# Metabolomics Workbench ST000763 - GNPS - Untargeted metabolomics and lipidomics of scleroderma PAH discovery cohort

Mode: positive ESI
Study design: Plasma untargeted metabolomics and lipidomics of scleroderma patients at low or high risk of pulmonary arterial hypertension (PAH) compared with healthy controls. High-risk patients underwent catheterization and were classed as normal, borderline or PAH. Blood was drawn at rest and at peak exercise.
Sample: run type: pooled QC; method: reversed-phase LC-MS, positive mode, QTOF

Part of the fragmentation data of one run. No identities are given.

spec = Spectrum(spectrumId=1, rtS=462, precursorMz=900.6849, mass=[184.0730,602.3408,801.6359,813.6797,840.5926,841.6445,842.6480,842.6822,900.6803], ab=[14,1,1,52,1,1,3,1,100])

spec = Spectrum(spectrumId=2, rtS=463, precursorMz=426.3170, mass=[136.9329,162.9464,184.0721,222.0193,264.2701,285.1887,374.3806,396.7885,417.3146,426.3189], ab=[1,11,1,5,10,2,3,1,12,100])

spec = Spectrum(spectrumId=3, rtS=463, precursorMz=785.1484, mass=[184.0721,185.0771,760.5743,774.6191,782.5468,782.5902], ab=[100,13,12,12,6,6])

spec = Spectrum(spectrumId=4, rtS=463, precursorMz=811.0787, mass=[184.0714,587.5989,626.5862,627.5837,750.5883,751.5851,776.5996,786.5998,787.6595,808.5811], ab=[38,7,18,58,16,100,6,11,7,10])

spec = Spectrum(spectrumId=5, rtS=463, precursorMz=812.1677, mass=[184.0731,652.6017,751.5816,776.5922,777.5933,787.6627,788.6682,809.6506,810.6516,812.1602], ab=[89,14,19,16,15,65,73,98,100,70])

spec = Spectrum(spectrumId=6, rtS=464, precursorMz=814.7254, mass=[86.0984,124.9998,184.0727,185.0757,796.6777,812.0830], ab=[2,6,100,40,19,9])

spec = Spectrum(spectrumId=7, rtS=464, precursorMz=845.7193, mass=[184.0730,787.5961,787.6677,845.7185], ab=[17,2,100,26])

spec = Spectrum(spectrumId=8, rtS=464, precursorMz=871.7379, mass=[184.0733,813.6840,871.7379], ab=[14,100,17])

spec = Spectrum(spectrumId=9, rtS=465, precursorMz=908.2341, mass=[266.9982,281.0517,297.0851,341.0191,355.0693,371.1025,429.0885,445.1209,519.1422,908.2393], ab=[2,5,2,6,17,20,9,13,2,100])

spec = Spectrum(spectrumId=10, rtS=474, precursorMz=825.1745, mass=[184.0734,185.0766,641.5966,652.5861,765.6042,776.5923,777.5915,813.6804,814.6873,825.1672], ab=[100,6,5,6,5,10,8,43,32,58])

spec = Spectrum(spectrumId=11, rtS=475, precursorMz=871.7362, mass=[184.0732,811.6608,812.5785,813.6060,813.6829,871.7357], ab=[16,1,1,2,100,19])

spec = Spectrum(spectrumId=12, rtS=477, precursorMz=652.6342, mass=[59.0632,337.2719,355.2850,355.3216,379.2831,553.5728,575.5039,617.5371,634.6154,652.6308], ab=[11,4,13,4,8,5,6,7,11,100])

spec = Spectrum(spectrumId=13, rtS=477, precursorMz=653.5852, mass=[59.0630,355.2805,356.2851,379.2786,380.2794,408.3059,520.4338,576.5078,617.5991,635.5936], ab=[100,28,27,25,33,21,30,20,22,21])

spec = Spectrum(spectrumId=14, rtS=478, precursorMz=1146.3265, mass=[281.0504,341.0170,355.0691,371.1003,429.0879,445.1203,503.1043,519.1382,1111.2820,1146.3253], ab=[3,3,12,12,10,9,3,2,12,100])

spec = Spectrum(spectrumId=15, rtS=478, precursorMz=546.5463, mass=[81.0704,89.0615,133.0882,151.0958,333.3026,347.3116,546.5418], ab=[2,3,3,35,6,5,100])

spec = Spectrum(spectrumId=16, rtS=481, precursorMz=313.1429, mass=[65.0444,91.0548,100.1144,127.0880,149.0217,205.0843,239.0584,239.0683,269.0267,313.1430], ab=[4,71,3,2,100,28,3,2,2,45])

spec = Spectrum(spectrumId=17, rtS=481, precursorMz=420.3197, mass=[162.9463,184.0741,222.0205,264.2702,301.2028,313.0052,385.3430,403.2318,411.3154,420.3190], ab=[12,3,5,5,4,8,4,4,23,100])

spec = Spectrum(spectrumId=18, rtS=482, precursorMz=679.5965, mass=[59.0631,379.2835,380.2869,381.3042,382.3050,579.5948,580.5902,602.5917,662.5401,679.5956], ab=[23,2,3,2,2,5,8,3,2,100])

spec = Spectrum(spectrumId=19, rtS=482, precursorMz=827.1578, mass=[184.0726,612.6018,640.6047,643.6186,764.5937,767.5880,797.6293,804.6859,823.6718,827.1573], ab=[30,2,5,5,7,3,3,3,9,100])

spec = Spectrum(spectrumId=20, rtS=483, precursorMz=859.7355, mass=[184.0730,760.5986,801.6838,859.7343], ab=[16,1,100,31])

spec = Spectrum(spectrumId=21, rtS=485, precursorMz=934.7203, mass=[184.0729,823.6653,849.6857,852.6971,876.6834,934.7312], ab=[7,2,2,3,100,27])

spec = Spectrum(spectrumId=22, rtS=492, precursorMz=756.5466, mass=[59.0638,184.0734,337.2695,615.6145,669.5020,697.4581,697.4927,739.5334,754.1050,756.5540], ab=[1,12,2,3,1,1,1,2,1,100])

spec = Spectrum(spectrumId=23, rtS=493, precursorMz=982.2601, mass=[281.0533,297.0846,341.0193,355.0703,371.1010,429.0883,445.1200,519.1420,837.6788,982.2509], ab=[2,1,3,11,13,6,9,2,2,100])

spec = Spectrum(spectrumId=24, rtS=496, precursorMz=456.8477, mass=[162.9469,184.0753,222.0226,264.2705,418.3261,418.8184,426.8209,427.3266,427.8249,456.8422], ab=[14,6,14,9,30,5,10,100,22,44])

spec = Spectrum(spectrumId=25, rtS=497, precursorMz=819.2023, mass=[124.9999,184.0731,185.0768,186.0777,762.6506,763.6133,797.7053,815.7012,816.6982,819.2063], ab=[8,100,42,28,14,8,7,97,54,37])

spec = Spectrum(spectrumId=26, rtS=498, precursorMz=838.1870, mass=[654.6138,655.6171,778.6061,779.6074,838.1783], ab=[74,13,100,39,27])

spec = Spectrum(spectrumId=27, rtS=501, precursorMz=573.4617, mass=[59.0656,100.1123,165.0872,314.2695,430.3786,490.2759,543.3544,573.4656], ab=[16,7,1,1,26,2,2,100])

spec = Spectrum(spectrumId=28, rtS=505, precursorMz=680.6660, mass=[59.0630,381.2997,383.3157,407.3151,575.5043,581.6062,604.5983,607.3929,663.4537,680.6642], ab=[15,5,6,5,5,2,4,2,6,100])

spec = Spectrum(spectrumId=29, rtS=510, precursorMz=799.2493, mass=[59.0630,86.0932,184.0741,670.6074,739.5565,758.5982,760.5938,781.6774,782.5745,799.2430], ab=[11,2,17,3,3,4,8,6,4,100])

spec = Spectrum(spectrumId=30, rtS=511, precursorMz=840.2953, mass=[100.1123,184.0729,656.6062,656.6395,657.6227,780.5468,780.6274,781.6180,782.5629,840.2980], ab=[14,12,9,11,13,21,23,49,30,100])

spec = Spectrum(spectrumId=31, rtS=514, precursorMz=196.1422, mass=[69.9626,71.9400,112.0482,113.9512,113.9910,154.0960,154.9774,179.1116,179.1280,196.1456], ab=[12,7,22,100,5,23,94,4,5,68])

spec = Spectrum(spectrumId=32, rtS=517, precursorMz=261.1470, mass=[98.9764,99.9792,139.9997,141.0025,158.9981,159.0286,160.0340,200.0698,201.0277,201.0600], ab=[100,43,22,20,30,15,23,14,14,23])

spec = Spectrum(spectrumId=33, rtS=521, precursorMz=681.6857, mass=[369.3512,370.3572,371.3566,552.3320,608.3891,618.6159,636.6244,646.5871,663.6497,664.4548], ab=[16,28,16,16,26,80,32,22,21,100])

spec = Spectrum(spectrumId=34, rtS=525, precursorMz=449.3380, mass=[59.0636,350.3460,362.2272,391.2201,419.3362,449.3387], ab=[56,11,1,3,3,100])

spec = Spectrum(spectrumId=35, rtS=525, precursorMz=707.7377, mass=[88.1134,266.2784,268.2955,590.6156,602.6237,608.6320,620.6333,644.6306,662.6474,707.7355], ab=[22,4,4,5,6,37,24,10,8,100])

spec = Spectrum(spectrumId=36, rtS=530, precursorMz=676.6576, mass=[252.2662,264.2683,280.2990,282.2791,292.2982,310.3077,628.6384,640.6373,658.6477,676.6505], ab=[2,19,1,3,13,2,2,10,100,66])

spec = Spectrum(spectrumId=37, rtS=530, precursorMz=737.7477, mass=[88.1134,252.2679,264.2681,282.2782,602.6230,614.6201,632.6330,638.6448,650.6439,737.7458], ab=[44,2,18,3,2,8,90,4,34,100])

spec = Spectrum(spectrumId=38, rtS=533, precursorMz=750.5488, mass=[88.1129,264.2687,265.2721,615.6259,632.6348,633.6351,650.6436,651.6465,709.3784,750.5544], ab=[3,12,7,8,16,83,5,31,100,35])

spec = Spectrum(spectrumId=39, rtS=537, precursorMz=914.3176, mass=[100.1121,599.5003,601.5095,832.5701,854.5339,854.6155,878.7407,879.7432,897.7531,914.3174], ab=[12,3,1,3,2,2,2,13,2,100])

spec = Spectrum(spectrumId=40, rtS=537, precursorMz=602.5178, mass=[88.0782,88.1127,266.2925,537.2748,602.5209], ab=[8,38,5,3,100])

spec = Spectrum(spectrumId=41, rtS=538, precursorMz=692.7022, mass=[59.0623,347.1775,348.1817,403.2385,404.2446,460.3087,657.5809,674.6751,686.6373,692.6982], ab=[8,6,5,6,6,5,4,3,5,100])

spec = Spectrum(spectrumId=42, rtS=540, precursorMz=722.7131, mass=[59.0635,423.3505,425.3633,449.3626,451.3730,463.3785,575.5013,623.6521,646.6450,722.7097], ab=[10,2,12,14,2,2,14,9,3,100])

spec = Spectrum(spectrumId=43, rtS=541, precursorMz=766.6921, mass=[83.0872,100.1126,102.1289,184.0724,647.6479,648.6511,649.6546,667.6704,766.6895], ab=[1,16,1,1,1,1,2,1,100])

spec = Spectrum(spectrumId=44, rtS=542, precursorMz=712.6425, mass=[412.3522,413.3581,440.3795,441.3841,467.3985,494.4295,495.4354,522.4556,523.4605,712.6379], ab=[3,3,2,4,3,8,11,4,8,100])

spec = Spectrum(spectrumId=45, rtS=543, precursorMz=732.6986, mass=[88.1134,184.0737,357.0669,369.3504,370.3551,371.3557,547.3326,697.5828,715.6429,732.6973], ab=[13,15,2,3,6,4,1,3,1,100])

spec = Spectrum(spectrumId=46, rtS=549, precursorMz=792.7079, mass=[74.0989,100.1129,184.0724,337.2384,607.5610,696.5856,732.5588,756.6116,775.6349,792.7049], ab=[1,12,2,1,1,2,3,3,1,100])

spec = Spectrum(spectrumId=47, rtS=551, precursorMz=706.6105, mass=[184.0740,367.3379,369.3513,641.6378,654.6213,671.5714,688.6069,688.6981,689.5939,706.6055], ab=[11,62,100,6,5,36,7,11,9,50])

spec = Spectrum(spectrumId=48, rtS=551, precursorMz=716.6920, mass=[59.0629,59.0866,575.5070,714.4153,716.6902], ab=[30,1,1,1,100])

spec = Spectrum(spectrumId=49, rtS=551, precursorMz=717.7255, mass=[59.0629,60.0641,60.0834,184.0712,640.6248], ab=[100,6,21,15,36])

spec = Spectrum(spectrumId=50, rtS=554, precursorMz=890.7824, mass=[261.2216,573.4871,577.5156,591.4922,599.5011,617.5018,837.7303,855.7404,873.7451,890.7728], ab=[5,14,25,7,20,7,7,88,6,100])

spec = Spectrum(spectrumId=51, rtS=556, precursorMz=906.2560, mass=[221.0843,281.0511,295.1039,341.0178,355.0699,415.0367,429.0887,503.1076,889.2325,906.2583], ab=[3,4,1,5,11,1,18,2,1,100])

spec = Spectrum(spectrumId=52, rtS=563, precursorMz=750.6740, mass=[88.1130,451.3791,453.3915,477.3976,479.4057,493.4221,521.4579,549.4875,575.4998,750.6656], ab=[10,3,4,3,3,3,2,10,2,100])

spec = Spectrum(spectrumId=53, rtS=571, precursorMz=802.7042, mass=[502.3960,503.4025,522.5240,528.4108,529.4152,577.5184,578.5209,579.5250,601.5134,784.7578], ab=[17,25,10,24,32,15,74,100,36,11])

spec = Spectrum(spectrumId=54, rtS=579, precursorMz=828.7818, mass=[264.2673,507.4397,509.4553,530.5287,531.4316,561.4884,573.4847,810.7674,811.6773,828.7756], ab=[11,13,5,17,5,11,9,100,11,48])

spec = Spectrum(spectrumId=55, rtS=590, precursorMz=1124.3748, mass=[88.0788,88.1136,184.0779,824.6913,899.7022,900.6995,1064.6508,1124.3674], ab=[1,15,1,3,1,4,1,100])

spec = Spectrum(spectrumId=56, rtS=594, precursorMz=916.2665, mass=[88.1130,355.0680,371.1033,601.5192,602.5223,603.5303,604.5360,605.5363,898.7565,916.2650], ab=[12,7,6,6,11,51,100,9,19,16])

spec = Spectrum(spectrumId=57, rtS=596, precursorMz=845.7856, mass=[546.4588,548.4733,549.4863,550.4888,571.4706,572.4742,573.4864,574.4895,600.5054,828.7133], ab=[35,49,62,100,31,64,29,57,45,63])

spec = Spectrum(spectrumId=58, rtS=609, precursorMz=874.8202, mass=[574.4884,575.4956,576.5026,577.5060,578.5192,579.5220,599.5005,600.5032,601.5063,857.7443], ab=[41,71,92,94,32,32,31,80,89,100])

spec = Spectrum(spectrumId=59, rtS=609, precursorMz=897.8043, mass=[550.4890,551.5007,552.5044,576.5032,577.5148,578.5205,600.5020,623.4969,624.5012,880.7432], ab=[27,70,100,40,27,43,25,32,72,62])

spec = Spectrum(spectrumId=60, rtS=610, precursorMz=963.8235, mass=[59.0634,599.5042,601.5159,878.7285,903.6929,903.7360,905.7446,905.7710,928.8509,946.8492], ab=[37,21,33,100,11,73,32,13,9,12])

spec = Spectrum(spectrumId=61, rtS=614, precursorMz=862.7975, mass=[562.4890,563.4955,564.5051,565.5088,576.5059,577.5079,588.5051,589.5084,602.5201,603.5245], ab=[75,99,93,100,40,49,46,57,62,87])

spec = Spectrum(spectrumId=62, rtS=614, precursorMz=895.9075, mass=[88.0769,88.1136,89.1166,116.1441,578.5254,579.5249,808.5919,827.7084,830.6708,878.7313], ab=[19,100,29,10,10,7,6,17,9,7])

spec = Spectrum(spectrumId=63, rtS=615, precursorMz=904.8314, mass=[55.0577,74.0986,83.0873,100.1137,600.5024,622.4889,648.5022,901.8586,901.9330,904.8226], ab=[1,2,2,21,1,1,1,1,2,100])

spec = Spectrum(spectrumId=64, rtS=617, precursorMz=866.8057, mass=[74.0976,88.0790,88.1114,551.5015,552.5117,579.5204,592.5173,610.4750,849.7300,866.7973], ab=[5,3,10,50,3,3,3,7,6,100])

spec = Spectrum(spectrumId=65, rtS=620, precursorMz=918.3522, mass=[611.8809,611.9274,612.8824,613.8872,614.8951,615.8948,915.4072,918.3455], ab=[2,1,27,100,28,2,2,87])

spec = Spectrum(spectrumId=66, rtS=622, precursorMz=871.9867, mass=[252.2763,571.4877,572.4537,572.5800,574.4946,574.5913,576.5063,600.4959,784.5700,854.7473], ab=[28,50,33,82,100,33,33,40,58,20])

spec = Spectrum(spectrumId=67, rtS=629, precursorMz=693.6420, mass=[135.1172,147.1182,161.1318,162.1345,244.2145,369.3505,370.3554,371.3582,372.3609,676.6002], ab=[2,2,2,2,2,29,84,100,42,3])

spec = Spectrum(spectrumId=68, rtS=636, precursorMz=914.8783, mass=[591.5330,593.5500,601.5182,613.5162,615.5319,617.5489,627.5305,630.6155,896.8797,897.7873], ab=[18,64,47,25,50,40,22,24,100,22])

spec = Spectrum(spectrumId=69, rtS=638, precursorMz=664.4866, mass=[135.1149,161.1293,189.1664,367.3340,369.3508,496.2720,577.4153,608.3910,629.5344,647.5673], ab=[2,2,2,4,100,3,3,2,8,4])

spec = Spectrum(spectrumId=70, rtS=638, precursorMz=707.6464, mass=[59.0631,184.0729,339.1756,410.3874,585.8170,592.5661,629.5266,630.5220,648.5464,707.6476], ab=[24,4,1,2,2,2,2,2,2,100])

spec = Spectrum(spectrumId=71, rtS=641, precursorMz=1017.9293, mass=[102.1285,369.3519,649.5991,883.7677,900.9008,916.8995,918.9111,957.7409,959.8005,1017.9283], ab=[1,33,1,2,1,1,4,5,6,100])

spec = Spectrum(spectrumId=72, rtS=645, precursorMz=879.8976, mass=[552.5073,577.5187,578.5221,579.5339,580.5367,605.5499,606.5533,608.5677,862.7947,877.0075], ab=[3,69,96,66,92,67,100,3,6,3])

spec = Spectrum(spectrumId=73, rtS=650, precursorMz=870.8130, mass=[573.4975,579.5315,580.5333,581.5403,582.5400,583.5491,599.5037,783.5803,853.7090,853.7418], ab=[6,21,29,70,100,63,6,10,4,8])

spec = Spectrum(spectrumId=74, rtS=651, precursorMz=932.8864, mass=[602.5196,603.5301,604.5378,605.5455,631.5627,632.5683,633.5777,635.5914,659.5915,915.8331], ab=[11,85,12,16,41,19,100,34,14,13])

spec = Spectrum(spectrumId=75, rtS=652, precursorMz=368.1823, mass=[88.1125,101.0587,102.1228,116.1446,204.0232,264.0244,267.1422,326.1866,351.1704,368.1800], ab=[77,52,100,88,42,84,73,54,56,76])

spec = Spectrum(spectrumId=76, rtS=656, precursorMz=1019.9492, mass=[102.1290,130.1586,369.3510,737.6923,911.8129,912.8018,937.8167,959.7395,961.8256,1019.9484], ab=[1,1,23,2,1,2,73,1,1,100])

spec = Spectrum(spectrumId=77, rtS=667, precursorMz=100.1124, mass=[53.0415,55.0578,83.0875,100.1137], ab=[4,100,80,72])

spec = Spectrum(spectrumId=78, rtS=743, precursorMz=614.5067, mass=[100.1128,266.9963,281.0125,295.0296,549.3249,563.3415,579.3716,579.5351,597.3884,614.5154], ab=[22,2,6,2,2,7,7,1,3,100])

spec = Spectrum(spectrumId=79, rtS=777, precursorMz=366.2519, mass=[88.1133,100.1128,201.0459,223.0684,223.1073,279.0937,279.1829,282.1819,283.1797,331.2468], ab=[60,2,9,2,7,100,3,5,2,2])

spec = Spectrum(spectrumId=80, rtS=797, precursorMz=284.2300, mass=[88.1130,114.9622,127.0865,183.1109,199.1798,225.1231,239.1481,242.1480,267.1426,284.2297], ab=[100,6,6,6,14,7,11,7,11,75])

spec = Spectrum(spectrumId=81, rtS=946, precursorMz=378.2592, mass=[83.0877,88.1127,100.1127,201.0455,256.9643,257.9684,279.0929,295.1782,318.0214,378.2643], ab=[3,5,27,9,10,12,100,4,3,43])

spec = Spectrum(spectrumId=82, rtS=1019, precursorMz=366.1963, mass=[88.0761,88.1131,100.1127,201.0450,223.1078,279.0927,282.1797,324.1911,331.2506,366.2007], ab=[2,47,3,11,5,100,3,3,3,39])

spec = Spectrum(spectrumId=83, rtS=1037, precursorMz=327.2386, mass=[88.1136,98.9845,100.1133,152.0626,153.0699,174.9913,215.0243,250.9999,251.0480,266.9879], ab=[37,100,15,26,20,70,35,65,23,26])

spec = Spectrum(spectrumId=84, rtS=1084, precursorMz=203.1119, mass=[82.9985,84.0024,101.0089,101.9505,143.0166,143.0345,143.0552,173.0995,185.0916,203.1130], ab=[100,9,87,8,28,8,64,9,7,16])

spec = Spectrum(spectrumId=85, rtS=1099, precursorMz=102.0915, mass=[56.0603,57.0735,58.0686,60.0476,60.0843,72.0816,74.0997,84.0874,85.0944,102.0933], ab=[2,2,12,100,28,3,9,2,1,88])

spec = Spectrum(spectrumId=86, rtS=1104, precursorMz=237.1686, mass=[88.1129,98.9759,158.9953,159.0326,195.1064,195.1262,219.0151,219.0530,219.0906,237.1698], ab=[5,100,54,69,5,10,5,19,16,47])
